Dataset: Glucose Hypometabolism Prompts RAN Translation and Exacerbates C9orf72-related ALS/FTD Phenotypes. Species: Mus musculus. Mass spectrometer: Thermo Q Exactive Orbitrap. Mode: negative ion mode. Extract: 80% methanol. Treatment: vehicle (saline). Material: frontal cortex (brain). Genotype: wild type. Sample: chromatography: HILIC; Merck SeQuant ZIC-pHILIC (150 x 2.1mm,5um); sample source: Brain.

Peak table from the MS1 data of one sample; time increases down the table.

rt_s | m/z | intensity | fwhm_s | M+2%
613 | 102.028 | 7.7e4 | 18 | -
614 | 999.108 | 1.7e5 | 13 | -
614 | 272.999 | 1.2e5 | 12 | -
614 | 936.600 | 8.8e4 | 9 | -
614 | 376.031 | 8.7e4 | 6 | -
615 | 123.973 | 2.0e5 | 13 | -
615 | 123.020 | 1.5e5 | 35 | -
615 | 249.123 | 8.3e4 | 7 | -
615 | 127.000 | 7.2e4 | 7 | -
615 | 253.013 | 7.2e4 | 9 | -
615 | 558.127 | 6.9e4 | 9 | -
615 | 126.040 | 5.0e4 | 12 | -
615 | 520.105 | 2.7e4 | 11 | -
616 | 124.016 | 3.6e5 | 13 | -
616 | 415.102 | 2.4e5 | 15 | -
616 | 156.001 | 1.8e5 | 177 | -
616 | 124.021 | 1.5e5 | 15 | -
616 | 124.028 | 1.1e5 | 13 | -
616 | 123.988 | 9.2e4 | 8 | -
616 | 125.965 | 5.1e4 | 16 | -
616 | 281.996 | 2.9e4 | 7 | -
616 | 683.142 | 2.6e4 | 7 | -
617 | 697.093 | 1.2e5 | 9 | -
617 | 124.156 | 7.0e4 | 14 | -
617 | 135.045 | 6.7e4 | 138 | -
617 | 157.087 | 6.1e4 | 32 | -
617 | 269.014 | 2.2e4 | 7 | -
618 | 156.998 | 1.3e5 | 101 | -
618 | 124.198 | 8.5e4 | 5 | -
618 | 168.043 | 7.1e4 | 8 | -
618 | 335.095 | 5.1e4 | 31 | -
618 | 103.004 | 4.4e4 | 20 | -
618 | 185.082 | 4.3e4 | 31 | -
618 | 129.032 | 3.0e4 | 7 | -
620 | 254.033 | 1.3e5 | 26 | -
620 | 364.091 | 1.1e5 | 17 | -
620 | 164.000 | 8.5e4 | 14 | -
620 | 305.081 | 7.1e4 | 13 | -
620 | 221.984 | 6.9e4 | 13 | -
620 | 199.001 | 6.5e4 | 13 | -
620 | 151.051 | 5.4e4 | 28 | -
620 | 170.046 | 5.4e4 | 30 | -
620 | 141.030 | 5.0e4 | 36 | -
620 | 127.997 | 4.2e4 | 14 | -
620 | 490.049 | 3.9e4 | 10 | -
620 | 250.144 | 3.3e4 | 11 | -
621 | 264.108 | 1.1e5 | 12 | -
621 | 173.082 | 7.2e4 | 16 | -
621 | 128.030 | 6.7e4 | 7 | -
621 | 412.072 | 3.6e4 | 6 | -
622 | 171.066 | 8.4e4 | 29 | -
622 | 128.046 | 5.0e4 | 24 | -
622 | 83.025 | 4.5e4 | 26 | -
622 | 388.085 | 2.9e4 | 8 | -
623 | 263.070 | 1.2e5 | 12 | -
623 | 500.125 | 6.0e4 | 12 | -
623 | 207.029 | 5.4e4 | 24 | -
623 | 122.976 | 5.2e4 | 16 | -
623 | 157.006 | 4.4e4 | 30 | -
623 | 498.110 | 3.6e4 | 5 | -
623 | 240.051 | 3.1e4 | 6 | -
623 | 202.072 | 2.8e4 | 8 | -
623 | 167.044 | 2.2e4 | 6 | -
624 | 787.115 | 3.6e5 | 12 | 12
624 | 147.946 | 6.3e4 | 19 | -
624 | 201.025 | 6.1e4 | 25 | -
624 | 166.029 | 5.5e4 | 10 | -
624 | 382.034 | 3.5e4 | 11 | -
624 | 263.040 | 3.4e4 | 5 | -
624 | 182.996 | 2.4e4 | 12 | -
626 | 314.018 | 3.2e5 | 17 | -
626 | 315.050 | 1.4e5 | 16 | -
626 | 299.026 | 7.7e4 | 23 | -
626 | 73.570 | 7.6e4 | 12 | -
626 | 378.097 | 7.2e4 | 11 | -
626 | 300.039 | 6.7e4 | 26 | -
626 | 912.130 | 6.7e4 | 12 | -
626 | 281.015 | 6.1e4 | 14 | -
626 | 431.091 | 5.5e4 | 19 | -
626 | 140.986 | 5.4e4 | 19 | -
626 | 808.169 | 5.2e4 | 7 | -
626 | 73.569 | 3.9e4 | 12 | -
626 | 166.051 | 3.8e4 | 43 | -
626 | 101.061 | 3.6e4 | 25 | -
626 | 257.176 | 3.4e4 | 25 | -
626 | 119.976 | 3.1e4 | 13 | -
627 | 299.969 | 1.8e5 | 15 | -
627 | 298.971 | 1.7e5 | 19 | -
627 | 253.031 | 1.0e5 | 17 | -
627 | 176.056 | 5.0e4 | 20 | -
627 | 215.993 | 4.8e4 | 24 | -
627 | 239.140 | 4.3e4 | 18 | -
627 | 157.061 | 3.9e4 | 17 | -
627 | 320.081 | 3.5e4 | 13 | -
627 | 117.075 | 3.3e4 | 23 | -
627 | 286.050 | 2.9e4 | 5 | -
627 | 155.071 | 2.8e4 | 21 | -
627 | 248.059 | 2.3e4 | 10 | -
628 | 113.036 | 2.8e5 | 13 | -
628 | 305.062 | 1.3e5 | 10 | -
